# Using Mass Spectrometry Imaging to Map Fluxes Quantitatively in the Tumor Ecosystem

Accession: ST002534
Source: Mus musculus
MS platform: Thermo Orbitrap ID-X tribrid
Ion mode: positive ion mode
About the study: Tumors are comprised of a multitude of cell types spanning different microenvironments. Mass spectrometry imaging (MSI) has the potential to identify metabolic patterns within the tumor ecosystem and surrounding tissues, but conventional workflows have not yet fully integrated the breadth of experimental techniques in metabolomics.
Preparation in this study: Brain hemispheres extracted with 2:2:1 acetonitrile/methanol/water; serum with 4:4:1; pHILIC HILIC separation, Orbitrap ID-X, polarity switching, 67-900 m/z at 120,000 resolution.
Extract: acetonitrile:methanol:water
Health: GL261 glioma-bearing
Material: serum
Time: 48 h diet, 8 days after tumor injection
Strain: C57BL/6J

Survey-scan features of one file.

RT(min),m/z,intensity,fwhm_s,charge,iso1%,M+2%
3.53,306.156,1.3e4,13,-,-,-
3.53,283.175,1.1e4,21,-,-,-
3.53,149.096,1.0e4,25,-,-,-
3.53,147.080,1.0e4,13,-,-,-
3.53,322.186,9.7e3,19,-,-,-
3.53,364.197,9.4e3,25,-,-,-
3.53,237.148,9.1e3,19,-,-,-
3.53,133.105,8.6e3,23,-,-,-
3.57,166.090,9.9e4,21,-,-,-
3.57,120.077,7.3e4,8,-,-,-
3.57,548.136,6.1e4,15,-,-,-
3.57,626.114,2.8e4,13,-,-,-
3.57,440.357,2.5e4,30,-,-,-
3.57,165.091,2.2e4,30,-,-,-
3.57,192.105,2.1e4,11,-,-,-
3.57,114.055,1.8e4,36,-,-,-
3.57,163.075,1.6e4,28,-,-,-
3.57,120.056,1.3e4,19,-,-,-
3.57,272.295,1.2e4,28,-,-,-
3.57,483.017,1.2e4,13,-,-,-
3.57,377.174,1.1e4,21,-,-,-
3.57,183.993,8.0e3,17,-,-,-
3.60,166.090,1.4e5,15,-,-,-
3.60,120.078,1.4e5,11,-,-,-
3.60,166.082,1.2e5,8,-,-,-
3.60,246.134,1.1e5,19,1,12,12
3.60,111.055,1.0e5,34,-,-,-
3.60,190.086,9.1e4,19,-,-,-
3.60,318.191,8.4e4,30,-,-,-
3.60,237.911,7.0e4,17,-,-,-
3.60,120.085,6.7e4,13,-,-,-
3.60,109.101,6.6e4,30,-,-,-
3.60,259.165,5.3e4,34,-,-,-
3.60,166.080,5.0e4,15,-,-,-
3.60,183.102,4.3e4,32,-,-,-
3.60,103.056,4.1e4,17,-,-,-
3.60,172.116,3.9e4,34,-,-,-
3.60,101.060,3.8e4,32,-,-,-
3.60,111.044,3.8e4,30,-,-,-
3.60,117.057,3.7e4,17,-,-,-
